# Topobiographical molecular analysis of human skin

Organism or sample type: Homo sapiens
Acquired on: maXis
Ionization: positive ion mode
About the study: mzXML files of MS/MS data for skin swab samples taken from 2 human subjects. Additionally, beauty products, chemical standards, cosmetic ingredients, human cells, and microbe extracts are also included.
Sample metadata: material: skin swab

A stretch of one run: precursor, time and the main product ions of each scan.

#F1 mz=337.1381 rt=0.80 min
249.1619 999
272.1715 351
228.1018 318
335.1855 318
153.0708 307
233.1261 296
265.1106 274
207.7601 263
300.1864 263
335.2234 263
162.9825 252
120.0817 241
138.0656 241
189.0730 241
215.1413 241
263.1652 241
270.0445 241
155.0773 230

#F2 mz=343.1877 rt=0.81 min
163.0750 999
105.0341 582
106.0352 151
340.6906 140
185.1656 133
164.0741 130
272.1694 112
175.1155 105
98.8898 95
230.0097 91
271.8708 91
117.0679 88
147.0477 88
249.1668 88
341.2031 84
155.0822 74
158.1178 74
206.9728 74

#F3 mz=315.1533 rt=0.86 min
149.0594 999
105.0338 283
150.0635 163
157.0889 56
313.1514 44
188.0709 36
223.0520 34
221.0550 33
152.0049 30
186.0992 30

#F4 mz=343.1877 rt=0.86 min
163.0748 999
105.0329 329
164.0792 138
340.6985 119
272.1715 95
340.1906 50
226.1535 45
341.1976 40
153.0510 32
321.9355 31

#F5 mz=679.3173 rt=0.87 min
365.1334 999
337.1055 631
366.1390 252
339.1125 145
338.1080 102
447.0588 75
257.0627 64
261.1112 64
538.1243 64
291.0587 62
327.1329 62
341.1176 62
89.0722 59
111.0525 59
298.0302 56
576.5439 56
172.0087 54
191.0493 54

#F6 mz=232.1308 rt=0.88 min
188.1175 999
189.1198 107
94.0677 97
95.0594 95
171.0921 74
199.0948 73
159.0491 52
194.0179 52
151.0675 48
187.7765 48
117.0614 45
135.0242 43
180.0676 43
211.2394 43
155.0670 41
169.0927 41
143.0676 38
144.0778 38

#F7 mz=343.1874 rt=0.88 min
163.0754 999
105.0330 563
106.0361 163
164.0805 128
323.1497 83
129.0907 80
299.8625 80
341.2002 80
208.1414 77
280.1252 77
254.1192 74
137.0604 70
154.0908 70
321.9355 70
341.1249 70
140.9730 64
229.0005 64
270.0182 64

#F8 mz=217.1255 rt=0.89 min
105.0307 999
117.0636 474
95.0232 457
203.9942 457
191.0713 440
192.9531 440
131.0567 390
137.0255 373
154.9089 373
198.0713 373
150.0672 356
116.0648 339
158.9664 339
116.9625 322
120.8958 322
172.1287 322
201.0684 322
215.0846 288

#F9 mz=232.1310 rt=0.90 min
188.1172 999
189.1222 164
209.0632 126
95.0607 110
214.1001 110
145.0771 104
94.0662 79
167.0409 74
155.0698 71
108.0827 68
113.0604 68
117.0399 68
204.0780 68
177.0864 66
178.0800 66
183.0279 66
159.0907 63
174.0986 63

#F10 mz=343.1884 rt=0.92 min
163.0741 999
105.0320 460
106.0347 161
164.0776 144
299.8763 87
147.0789 79
340.7004 79
235.8816 76
261.2205 71
338.8519 71
291.2012 65
291.0892 62
294.0855 62
323.1175 62
99.0797 59
167.0743 59
193.9902 59
262.9716 59

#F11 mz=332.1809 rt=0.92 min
149.0594 999
105.0333 201
150.0633 113
106.0336 47
192.0813 39
171.0682 33
203.0298 33
187.0226 32
257.0340 32
120.9963 31
316.1390 31

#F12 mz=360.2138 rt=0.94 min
163.0756 999
105.0332 480
164.0748 217
106.0378 89
199.1883 52
123.0544 50
155.1119 50
216.9943 50
308.1131 50
157.0818 48
296.1864 48
319.1660 48
112.0016 46
228.1687 46
232.0790 46
257.1234 46
215.1092 43
225.0639 43

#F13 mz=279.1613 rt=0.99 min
116.0703 999
136.0759 928
262.1069 221
219.0577 111
117.0753 87
137.0772 86
119.0501 72
237.0615 62
174.1029 56
91.0525 53
114.0506 50
118.0740 44
96.9987 39
173.0560 39
220.0539 38
240.0806 38
115.0181 36
121.0632 36

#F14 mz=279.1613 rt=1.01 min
136.0749 999
116.0709 779
121.0647 120
137.0795 116
262.1071 93
119.0469 87
91.0554 81
277.1368 79
147.0437 60
219.0517 60
106.0459 58
117.0708 56
108.0764 52
95.0911 50
211.1094 48
234.1138 48
114.0541 46
153.0141 46

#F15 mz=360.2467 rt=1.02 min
163.0757 999
105.0334 372
164.0786 140
106.0383 84
185.1656 52
142.0729 50
314.1031 50
121.0270 49
358.1253 47
139.0063 43
186.1697 43
301.0343 43
157.0868 41
213.1075 41
223.0163 41
229.1179 41
109.9364 39
185.1186 39

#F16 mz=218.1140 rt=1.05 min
174.1036 999
145.0759 712
172.0862 305
158.0726 269
103.0533 251
175.1031 227
130.0636 191
175.0549 167
204.0709 167
216.1077 167
123.1205 161
131.0611 161
118.0639 155
120.0751 155
130.1184 155
159.0793 150
173.0491 150
147.0905 144

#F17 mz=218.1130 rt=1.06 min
174.1031 999
158.0703 521
172.0853 467
141.0203 446
179.0021 382
145.0723 351
185.0078 287
144.0230 276
146.0775 276
146.9995 276
159.0969 276
107.0825 266
143.0511 266
194.9375 266
197.0112 266
204.0739 266
176.1247 255
119.0751 244

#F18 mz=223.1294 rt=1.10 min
166.0862 999
120.0809 751
177.1028 360
167.0881 190
103.0558 107
149.0600 102
105.0327 96
137.0651 74
182.1199 74
168.0991 72
187.9919 72
221.0846 72
121.0852 69
141.9625 69
157.9653 69
207.0964 69
111.0777 66
121.0704 66

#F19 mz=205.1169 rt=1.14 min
188.0712 999
146.0606 369
189.0735 163
144.0800 133
118.0651 93
115.0538 93
159.0912 66
132.0814 55
143.0721 38
130.0652 36
117.0579 34
170.0601 31

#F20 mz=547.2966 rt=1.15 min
205.0968 999
188.0704 859
146.0602 594
337.1060 301
189.0726 268
206.1007 205
118.0679 155
207.1106 133
526.9963 106
142.0667 103
338.1104 103
170.0599 97
159.0941 90
365.1347 90
231.1675 88
144.0807 83
170.0353 79
160.0877 65

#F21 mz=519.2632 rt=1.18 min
205.0970 999
188.0696 740
146.0594 360
118.0635 109
206.0985 98
189.0726 83
144.0797 77
132.0803 62
159.0926 56
170.0576 53
145.0852 39
133.0813 31

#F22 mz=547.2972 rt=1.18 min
188.0696 999
205.0974 939
146.0602 489
206.1002 275
159.0903 158
144.0804 147
118.0664 139
189.0752 109
338.1092 109
132.0824 87
119.0685 81
147.0688 62
262.1308 62
337.1067 62
207.1050 60
142.0649 55
105.0327 49
115.0565 49

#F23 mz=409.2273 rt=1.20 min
205.0972 999
188.0699 948
146.0592 476
144.0813 360
206.0953 243
118.0645 240
143.0761 218
189.0731 167
145.0827 142
147.0634 127
387.1991 124
132.0807 113
117.0752 94
185.1213 94
100.9688 84
115.0547 84
229.1299 84
145.0628 80

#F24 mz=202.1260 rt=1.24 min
188.0705 999
146.0598 490
118.0650 193
144.0803 171
117.0574 167
115.0540 160
130.0635 148
143.0730 132
132.0794 127
159.0927 75
140.0483 55
142.0677 55
116.0520 50
98.0453 47
128.0506 47
91.0544 39
159.9758 39
185.0843 37

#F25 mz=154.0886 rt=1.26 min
135.1025 999
136.1061 190
89.9319 95
152.1300 95
110.0741 91
151.0430 91
141.0438 88
145.0125 88
135.0173 84
127.0499 80
135.0473 77
94.0238 73
110.1071 73
113.0604 73
140.0608 73
137.0208 70

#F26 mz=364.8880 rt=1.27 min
167.0682 999
221.0107 348
243.1001 265
234.0697 257
233.0825 250
362.1817 212
207.1272 204
358.8482 197
304.1576 189
339.6723 189
231.0391 182
136.0798 174
232.0817 174
231.1684 167
235.0670 167
258.0999 167
148.0596 159
219.0537 159

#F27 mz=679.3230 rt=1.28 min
365.1353 999
337.1038 413
366.1401 273
338.1099 97
334.1505 94
369.1154 84
367.1613 76
373.0118 71
237.0037 69
368.7538 66
105.0307 61
410.0510 61
443.1200 61
455.0526 61
466.0185 59
191.0659 56
382.0272 56
417.6635 56

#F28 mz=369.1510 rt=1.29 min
366.1432 999
367.1400 963
233.0787 927
185.0456 678
367.2033 642
173.0247 517
229.0939 517
157.0832 481
225.0789 464
200.1026 446
340.1453 446
329.0310 428
135.0058 410
255.0457 410
352.2162 410
367.3159 410
202.0791 392
206.1069 392

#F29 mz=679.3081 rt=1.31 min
365.1346 999
337.1056 550
366.1398 234
369.1150 154
338.1079 122
339.1102 82
367.1382 74
676.6341 74
506.5995 72
107.0578 69
294.9662 66
270.1393 64
275.9745 64
366.1850 64
393.0510 58
401.9585 58
479.0717 58
291.0861 56

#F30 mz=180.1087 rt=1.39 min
143.1064 999
171.0851 689
125.0960 194
108.9940 148
144.1064 143
165.0913 143
162.0747 139
142.0373 134
127.0520 130
144.0613 125
144.9239 120
144.9741 116
159.0894 116
123.0445 111
127.0050 111
132.9964 111
141.9560 111
159.9682 111

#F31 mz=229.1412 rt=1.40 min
183.1131 999
118.0857 511
184.1146 129
138.0907 99
155.1188 90
149.0582 89
119.0845 67
211.1055 64
207.0328 42
105.0348 39
120.0882 39
212.0986 39
157.0495 37
167.1052 37
183.0710 37
194.9052 37
195.0607 37
97.9745 36

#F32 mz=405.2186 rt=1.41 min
245.0698 999
263.0801 544
246.0780 253
359.1764 202
137.0250 151
181.0510 127
105.0348 124
217.0728 113
341.1640 113
96.9963 108
199.0674 100
323.1680 94
108.9949 75
324.1155 75
308.9129 73
352.1974 73
159.0284 70
175.0470 70

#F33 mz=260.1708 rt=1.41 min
180.0901 999
143.1070 195
171.0841 164
199.0609 145
243.0329 112
135.0551 102
217.0719 95
245.0700 74
132.1022 72
244.1182 72
242.0337 64
141.0249 53
182.0984 53
189.1004 52
130.0468 46
217.0513 46
154.9609 45
251.1400 45

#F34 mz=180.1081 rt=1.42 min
171.0856 999
91.0300 254
144.1095 208
143.1067 204
141.9572 185
165.0876 180
168.0833 134
136.0612 120
161.0817 120
161.0161 111
173.0743 106
143.1342 102
164.1344 102
90.0205 97
92.0065 97
165.0399 97
119.0468 92
125.0976 92

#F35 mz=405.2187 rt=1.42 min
245.0698 999
263.0798 435
359.1760 279
181.0501 176
246.0694 166
217.0759 146
341.1679 133
199.0635 129
159.0334 123
229.1192 120
227.0615 116
360.1696 116
248.0417 103
155.0401 100
143.1080 90
180.1103 90
105.0368 86
152.0466 86

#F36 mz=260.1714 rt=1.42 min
180.0904 999
143.1059 182
243.0275 179
181.0500 177
171.0825 171
132.1013 166
181.0908 105
125.0955 97
245.0675 94
196.0561 83
242.0210 83
244.1160 83
250.0939 83
115.0117 80
160.9946 80
217.0323 80
155.0364 77
182.0892 77

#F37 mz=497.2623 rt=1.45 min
337.1052 999
338.1060 225
365.1383 104
493.4695 75
261.1039 70
311.1883 59
456.7079 57
236.0739 54
181.0535 52
144.0753 48
169.2012 48
316.9849 48
455.3195 48
168.1038 45
279.1608 45
298.1329 45
469.1912 45
199.0658 43

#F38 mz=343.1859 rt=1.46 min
183.0985 999
163.0745 544
105.0314 328
184.1005 125
164.0775 123
193.1325 59
86.9828 53
197.0120 53
223.1053 49
283.0411 49
181.0838 47
110.0510 45
229.1538 44
327.2981 44
125.0985 42
157.0842 42
309.0978 42
314.1768 42

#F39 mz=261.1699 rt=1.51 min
132.1019 999
198.1112 390
245.0914 295
130.0496 124
144.0801 124
244.1189 124
159.0906 105
245.1191 94
246.0939 86
217.0351 81
133.1030 72
202.1015 72
109.0693 70
171.0835 70
180.0876 70
115.0501 67
117.9688 67
134.0993 67

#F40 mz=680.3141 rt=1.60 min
365.1378 999
337.1076 163
366.1366 116
338.1069 84
638.5646 69
252.1357 62
313.9303 58
574.6500 58
433.5247 52
441.6519 52
477.0844 52
285.0620 49
505.0786 49
565.0574 49
627.8974 47
300.9583 45
341.1542 45
218.0910 43

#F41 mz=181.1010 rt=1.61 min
97.9676 999
141.9577 687
165.0849 437
120.0163 412
147.0307 375
159.9699 375
159.0667 350
179.0705 350
95.9753 300
118.0488 300
131.0636 300
113.9638 287
123.0432 287
120.0446 275
177.9739 275
131.0135 262
133.0606 262
154.1377 262

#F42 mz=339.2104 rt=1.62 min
337.1055 999
181.0829 983
321.1082 175
183.0985 150
250.1286 73
112.9928 66
323.2069 51
190.9779 49
275.1491 49
311.1885 49
337.2155 49
105.0327 46
184.1001 46
294.1367 46
93.0470 44
133.0239 44
221.1112 44
297.0184 44

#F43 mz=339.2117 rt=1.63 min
337.1045 999
181.0833 899
183.0973 153
182.0871 131
248.0950 59
268.7879 57
168.9790 50
151.0772 48
211.0949 48
274.1276 48
319.1837 48
336.1670 48
103.0694 44
253.0191 44
150.9795 41
152.1128 41
155.0302 41
211.1267 41

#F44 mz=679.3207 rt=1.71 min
365.1358 999
337.1070 495
366.1363 162
338.1139 92
463.1942 63
564.5142 59
451.1292 56
153.9872 54
302.0391 54
529.2638 52
546.6121 52
562.9611 52
408.9887 50
631.1203 50
637.3596 50
106.0377 47
257.9337 47
280.0820 47

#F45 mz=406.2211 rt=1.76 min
301.1294 999
397.1747 853
388.1759 846
183.1134 526
110.0713 486
211.1043 406
239.1135 366
403.2223 333
298.1421 320
243.0842 300
379.1658 300
397.6774 300
233.0749 286
147.0757 280
264.1065 253
195.0814 233
249.0985 220
381.1703 200

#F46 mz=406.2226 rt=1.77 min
301.1338 999
388.1714 669
397.1736 660
211.1098 508
183.1144 486
397.6747 428
110.0701 374
212.1101 374
326.1409 339
233.0784 325
298.1393 290
258.1054 245
389.1700 218
379.6575 183
383.6698 183
147.0754 178
388.6708 169
195.0703 165

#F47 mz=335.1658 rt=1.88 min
150.0621 999
149.0575 968
331.9262 796
145.0503 671
315.1788 624
332.1798 562
159.1094 500
273.8150 453
80.8887 421
243.1436 421
333.1833 421
105.0327 406
134.0487 390
270.1567 390
103.0392 375
126.0528 375
157.1018 375
183.0979 375

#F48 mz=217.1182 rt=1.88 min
144.0807 999
143.0726 132
115.0532 76
128.0542 70
171.0922 64
145.0872 62
127.0532 54
125.0658 47
155.0543 41
144.1064 39
110.0740 38
142.0667 38
154.8222 38
202.1129 38
132.9734 36
201.0599 36
117.0716 35
118.0704 35

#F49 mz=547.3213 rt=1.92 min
337.1045 999
129.1010 438
216.1308 351
365.1300 316
110.0712 292
525.7543 292
545.2684 292
338.1057 280
284.1661 269
115.0869 245
277.1348 240
251.1026 222
156.0756 210
458.2348 199
545.6223 199
542.2834 181
461.1892 175
487.1869 169

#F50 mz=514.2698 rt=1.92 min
235.0933 999
505.7137 930
505.2225 715
496.2058 446
148.0609 438
508.2640 423
409.1685 369
217.0850 284
354.1366 284
211.1061 277
309.1015 261
313.1276 246
326.1490 246
381.1754 238
445.1395 238
506.2179 238
511.7242 215
253.1058 207

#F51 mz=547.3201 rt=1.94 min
337.1037 999
338.1078 591
129.1024 510
211.1084 449
156.0733 428
257.1583 319
216.1314 272
233.0791 265
320.1313 238
201.0514 231
214.1517 231
525.7563 217
332.1470 204
407.1700 204
545.3182 204
275.0006 197
545.7476 197
377.8273 183

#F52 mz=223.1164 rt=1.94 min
207.0708 999
115.0522 874
193.0525 874
141.9544 843
105.0327 749
107.0762 749
161.1120 749
207.1004 718
207.1357 718
214.1711 687
159.9682 656
189.0073 656
205.0894 656
215.0799 656
152.9010 624
161.0388 624
197.1210 624
127.0767 593

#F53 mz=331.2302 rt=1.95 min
149.0600 999
105.0334 146
188.0708 101
150.0636 99
199.0924 82
211.0804 68
314.3814 68
197.0930 66
230.1573 66
278.1476 66
254.0874 59
165.0271 56
265.0845 56
163.1068 54
213.0784 54
218.0640 54
253.1501 54
104.0528 52

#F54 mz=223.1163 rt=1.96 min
205.0851 999
197.1297 762
161.1040 537
207.1023 500
221.0800 437
139.1125 375
184.9698 337
141.0631 325
177.1234 325
201.0937 325
206.0844 312
127.0767 300
149.0556 300
153.0239 300
160.0764 300
181.0471 300
181.0829 300
183.1021 300

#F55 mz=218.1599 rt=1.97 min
183.1012 999
167.1061 163
165.0913 143
184.1061 143
155.1111 129
127.0767 75
109.0646 62
95.0512 58
111.0839 56
137.1162 54
99.0469 52
195.0662 50
139.0672 48
141.0903 48
163.1424 48
179.0087 48
137.0963 46
98.9748 44

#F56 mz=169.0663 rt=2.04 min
141.0539 999
109.0293 164
126.0315 164
111.0083 150
109.0635 122
152.0834 122
142.0570 91
113.0604 70
123.0813 61
128.9936 59
167.0695 59
141.1000 56
154.0271 56
107.0800 51
109.0999 51
110.0323 51
111.0471 51
124.0312 51

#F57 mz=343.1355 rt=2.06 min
163.0754 999
105.0335 607
181.0490 574
182.0550 146
325.0900 146
164.0791 115
199.0605 115
116.0697 112
123.0379 106
193.0434 91
99.0441 88
176.1033 85
127.0880 79
283.0872 76
293.0262 76
327.0735 76
97.0282 73
149.0581 73

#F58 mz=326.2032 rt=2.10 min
280.1642 999
171.1032 264
309.1039 264
168.0950 208
213.1278 208
205.0748 201
249.1076 187
226.0882 173
251.0896 173
265.1556 173
283.0948 173
109.0999 167
167.0795 167
251.1800 167
112.0837 160
155.1243 160
171.0479 160
269.1433 160

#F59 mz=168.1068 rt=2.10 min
149.1170 999
131.1057 155
117.0915 150
150.1192 133
148.0740 124
112.0446 83
132.1110 66
121.0500 63
141.0554 60
129.0229 52
151.0732 49
133.0216 48
105.0735 43
147.0343 43
99.9564 42
85.0338 40
107.0495 39
123.0821 37

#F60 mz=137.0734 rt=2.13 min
122.0365 999
126.0433 467
94.0437 419
91.0497 386
111.0127 386
112.0416 386
121.0375 371
97.0634 322
109.0626 306

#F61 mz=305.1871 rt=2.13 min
137.0592 999
122.0362 319
138.0626 132
273.1142 95
141.0656 78
152.0645 77
123.0389 66
285.1106 63
153.0694 62
94.0413 60
209.0565 59
182.0667 57
181.0555 55
115.0523 52
105.0694 45
176.0666 43
186.1209 43
242.0876 42

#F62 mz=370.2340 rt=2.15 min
223.0956 999
110.0743 699
324.1921 424
367.2052 362
308.1619 349
323.1211 349
265.0845 337
314.0889 337
93.0473 312
171.0997 312
209.0690 312
111.0651 300
368.1871 300
91.0592 287
191.0356 287
223.0638 287
338.8336 287
284.0994 275

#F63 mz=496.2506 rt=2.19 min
185.0803 999
153.0551 323
347.1338 214
154.0614 165
170.0574 113
186.0843 109
281.1017 95
263.0980 92
139.0381 84
299.1100 84
125.0610 82
432.1249 80
127.0408 70
283.1468 70
126.0611 68
194.0566 66
251.0891 60
123.0874 58

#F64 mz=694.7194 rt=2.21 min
110.0703 999
337.1117 984
688.8216 784
537.2298 738
660.8046 646
688.9677 630
243.1187 554
508.2563 538
664.3334 538
93.0450 492
665.8516 430
689.3110 430
381.1701 415
573.9543 415
173.0612 400
571.2566 400
625.6375 400
637.7761 400

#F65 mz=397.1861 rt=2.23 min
251.1239 999
365.2379 545
394.2076 545
221.0723 490
290.1401 490
150.0793 472
209.0797 472
205.0711 454
271.0222 454
109.1352 436
305.1883 436
342.1135 436
121.0401 418
209.1121 418
137.0650 400
167.0671 400
207.1071 400
213.1046 400

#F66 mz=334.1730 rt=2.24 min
149.0599 999
188.0687 591
105.0331 564
137.0587 477
167.0712 353
122.0366 238
150.0631 238
301.1103 238
269.0760 206
288.1016 206
118.0644 197
205.0973 197
283.0881 160
317.1054 156
281.1311 151
185.0813 147
139.0719 142
259.0781 128

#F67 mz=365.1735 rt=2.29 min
243.0964 999
105.0327 904
230.0548 642
263.1393 642
171.1158 595
188.0491 595
225.1504 595
226.0673 595
281.0778 595
347.1371 595
141.0674 571
182.0769 571
276.1097 571
305.0911 571
167.0664 547
196.0533 547
271.1139 547
301.1590 547

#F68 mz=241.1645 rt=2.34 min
197.1282 999
163.0732 348
223.1068 289
132.1037 283
155.0735 237
105.0327 210
137.0637 191
165.0947 184
222.0434 177
139.0732 171
152.9786 171
159.0667 171
183.0736 171
239.0876 171
101.0647 164
142.0492 164
178.0933 164
199.0856 164

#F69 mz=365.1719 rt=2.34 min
305.1535 999
304.1626 714
279.1842 690
255.0836 642
134.9295 619
299.0573 619
163.0823 595
273.0799 595
294.0992 595
319.0735 595
157.0494 571
167.0717 571
179.0019 571
241.0583 571
102.0465 547
129.1010 547
276.0700 547
199.0657 500

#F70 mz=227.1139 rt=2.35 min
155.0701 999
181.0485 599
209.0794 445
140.0463 298
169.1231 246
211.1326 178
182.0538 175
156.0755 170
123.0442 167
149.0589 136
99.0422 120
210.1514 118
151.1125 115
182.0921 110
109.0659 94
95.0470 92
169.0850 89
153.0890 86

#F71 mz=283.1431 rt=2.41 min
281.1346 999
265.1432 412
193.0864 229
266.1441 170
241.0140 161
239.0639 134
256.0276 130
119.0871 125
127.0767 121
229.0816 121
264.0883 121
134.1177 117
144.1087 117
189.0933 117
204.1248 117
265.0941 117
147.1175 112
149.0968 112

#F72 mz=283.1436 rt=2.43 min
281.1332 999
265.1395 718
266.1456 377
111.0818 368
203.1129 350
267.1658 307
181.0936 289
225.0012 263
198.0713 245
205.1887 245
223.0608 237
165.0910 228
203.0524 228
209.1178 228
157.0469 219
191.0191 219
281.0954 219
105.0245 210

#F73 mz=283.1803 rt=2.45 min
281.1379 999
265.1422 456
241.1571 263
252.1262 263
91.0535 245
281.0984 228
124.0555 219
197.0903 210
217.0118 210
86.9736 202
105.0347 202
188.1336 202
220.0923 202
267.1623 202
135.0820 193
206.1982 193
211.1123 193
229.2051 193

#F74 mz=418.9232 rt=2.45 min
413.2122 999
412.8742 786
221.0771 703
253.0950 583
384.1971 518
268.0827 435
417.1963 407
110.0705 398
353.1741 370
124.0396 361
403.1350 361
237.1047 342
134.0417 324
207.0957 305
343.2067 305
337.1886 296
393.4174 296
150.0738 287
